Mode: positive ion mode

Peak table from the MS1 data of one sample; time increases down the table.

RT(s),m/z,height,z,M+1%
690,500.276,3.1e1,-,-
690,525.751,1.8e1,-,-
690,338.269,1.8e1,-,-
691,471.142,5.6e1,-,-
691,997.615,5.0e1,-,-
691,563.185,3.8e1,-,-
691,1067.442,1.7e1,-,-
691,1040.460,1.5e1,-,-
691,139.986,4.1e1,-,-
691,1039.643,4.0e1,-,-
691,287.630,3.6e1,-,-
691,229.049,2.5e1,-,-
691,130.970,2.0e1,-,-
691,111.983,1.5e1,-,-
692,1025.573,1.8e1,-,-
692,300.974,1.2e1,-,-
692,548.294,3.3e1,-,-
692,288.630,3.1e1,2,36
692,540.254,1.3e1,-,-
693,542.307,6.7e1,-,-
693,619.242,3.6e1,-,-
693,502.327,2.0e1,-,-
693,1014.531,1.5e1,-,-
693,549.291,2.1e1,-,-
693,569.707,1.2e1,-,-
694,546.784,2.4e1,-,-
694,287.125,2.1e1,-,-
694,405.264,2.4e1,-,-
695,100.507,2.8e1,-,-
695,572.235,2.0e1,-,-
695,350.306,1.1e1,-,-
695,407.187,1.9e1,-,-
696,545.782,4.2e1,-,-
696,309.204,2.4e1,-,-
696,488.263,1.3e1,-,-
696,158.962,5.5e1,-,-
696,544.785,3.9e1,-,-
696,553.271,3.7e1,1,32
696,1052.594,3.0e1,-,-
696,405.270,2.9e1,-,-
696,309.025,2.0e1,-,-
696,101.071,1.8e1,-,-
697,544.271,5.2e1,-,-
697,571.240,4.1e1,-,-
697,143.957,2.5e1,-,-
697,534.331,2.2e1,-,-
697,632.199,2.1e1,-,-
697,269.163,1.7e1,-,-
697,568.228,6.5e1,-,-
697,1082.550,1.4e1,-,-
698,141.958,3.5e1,-,-
698,311.026,3.1e1,-,-
698,286.120,2.9e1,-,-
698,543.770,3.7e1,-,-
698,143.963,2.0e1,-,-
698,113.015,1.7e1,-,-
699,581.296,2.3e1,-,-
699,115.964,2.2e1,-,-
700,158.003,2.2e1,-,-
700,313.279,1.8e1,-,-
700,637.350,1.5e1,-,-
701,650.221,3.5e1,-,-
701,651.208,2.8e1,-,-
702,619.272,4.0e1,1,46
702,279.228,6.7e1,-,-
702,599.286,1.8e1,-,-
702,473.153,1.4e1,-,-
703,128.952,2.7e1,-,-
703,140.996,1.9e1,-,-
703,561.283,1.1e1,-,-
703,332.326,2.2e1,-,-
704,113.966,4.5e1,-,-
705,139.990,3.4e1,-,-
705,479.293,1.2e1,-,-
706,130.965,2.1e1,-,-
707,478.299,2.7e1,-,-
707,353.158,2.2e1,-,-
707,353.276,1.3e1,-,-
707,1103.041,1.2e1,-,-
707,524.276,1.8e1,-,-
707,158.007,1.8e1,-,-
707,130.012,1.1e1,-,-
708,350.155,1.8e1,-,-
708,974.482,1.2e1,-,-
708,158.963,6.4e1,-,-
708,112.520,1.6e1,-,-
709,111.521,3.2e1,-,-
710,143.961,2.8e1,-,-
710,184.983,2.5e1,-,-
710,101.074,1.4e1,-,-
711,128.951,2.0e1,-,-
711,112.516,2.2e1,-,-
712,111.981,1.3e1,-,-
712,100.009,1.1e1,-,-
712,128.954,2.5e1,-,-
712,115.963,2.1e1,-,-
713,416.242,1.1e1,-,-
713,507.267,6.7e1,1,33
713,565.194,1.1e1,-,-
714,471.242,4.7e1,-,-
714,529.251,2.0e1,-,-
714,471.250,4.8e1,-,-
714,704.514,1.9e1,-,-
714,940.484,1.1e1,-,-
715,434.236,3.3e1,-,-
715,336.265,6.9e1,-,-
715,113.963,4.4e1,-,-
715,141.961,4.3e1,-,-
715,486.145,1.8e1,-,-
715,169.978,1.1e1,-,-
716,415.227,5.1e1,-,-
716,115.966,3.0e1,-,-
716,489.143,2.5e1,-,-
717,455.216,2.7e1,-,-
717,140.994,1.8e1,-,-
718,616.458,5.2e1,-,-
718,459.318,2.2e1,-,-
718,503.344,1.7e1,-,-
719,434.238,3.0e1,-,-
719,586.446,2.8e1,-,-
719,555.403,2.4e1,-,-
719,511.385,3.5e1,-,-
719,577.383,2.8e1,-,-
719,130.969,1.7e1,-,-
719,145.958,1.3e1,-,-
719,100.012,1.3e1,-,-
720,139.988,3.9e1,-,-
720,556.437,3.4e1,-,-
720,165.986,1.7e1,-,-
720,542.415,3.6e1,-,-
720,115.962,1.9e1,-,-
721,184.987,3.4e1,-,-
721,498.392,7.2e1,-,-
721,128.954,2.4e1,-,-
722,467.357,5.9e1,-,-
722,322.295,3.5e1,-,-
722,455.373,2.8e1,-,-
722,350.301,1.1e1,-,-
723,512.406,4.7e1,-,-
723,158.005,1.8e1,-,-
723,520.341,1.2e1,-,-
723,112.518,2.3e1,-,-
723,499.393,2.1e1,-,-
723,356.149,1.8e1,-,-
724,672.405,2.7e1,-,-
724,393.319,2.7e1,-,-
724,417.260,2.4e1,-,-
724,677.363,2.0e1,-,-
724,142.991,1.1e1,-,-
725,113.013,1.9e1,-,-
725,352.308,5.4e1,-,-
726,425.362,6.0e1,-,-
726,381.330,5.4e1,-,-
726,393.317,3.4e1,-,-
726,143.960,2.6e1,-,-
726,139.986,5.7e1,-,-
726,367.312,3.1e1,-,-
726,459.328,2.7e1,-,-
726,117.957,1.5e1,-,-
727,111.518,3.1e1,-,-
727,113.017,2.1e1,-,-
727,372.278,1.5e1,-,-
728,438.377,2.6e1,-,-
728,476.271,2.1e1,-,-
728,140.994,2.1e1,-,-
728,415.298,6.9e1,-,-
728,436.286,6.3e1,-,-
728,337.279,2.0e1,-,-
729,184.986,3.1e1,-,-
729,620.433,1.4e1,-,-
729,130.965,1.8e1,-,-
730,394.345,5.4e1,-,-
730,371.275,4.6e1,-,-
730,350.320,3.5e1,-,-
730,297.144,2.8e1,-,-
731,580.281,4.9e1,-,-
731,161.099,1.9e1,-,-
731,349.296,5.7e1,-,-
731,115.965,2.7e1,-,-
731,395.348,1.6e1,-,-
732,262.144,3.7e1,-,-
732,143.957,2.1e1,-,-
732,296.140,1.7e1,-,-
732,298.139,1.6e1,-,-
732,394.354,5.3e1,-,-
732,110.018,3.5e1,-,-
732,275.632,1.8e1,-,-
732,524.795,1.6e1,-,-
732,142.992,1.5e1,-,-
733,297.141,3.0e1,-,-
734,532.381,2.9e1,-,-
734,537.328,2.2e1,-,-
734,493.312,1.8e1,-,-
735,488.356,3.1e1,-,-
735,533.375,1.2e1,-,-
735,327.251,2.3e1,-,-
735,414.328,1.4e1,-,-
735,223.986,1.2e1,-,-
735,165.990,1.1e1,-,-
736,140.997,2.7e1,-,-
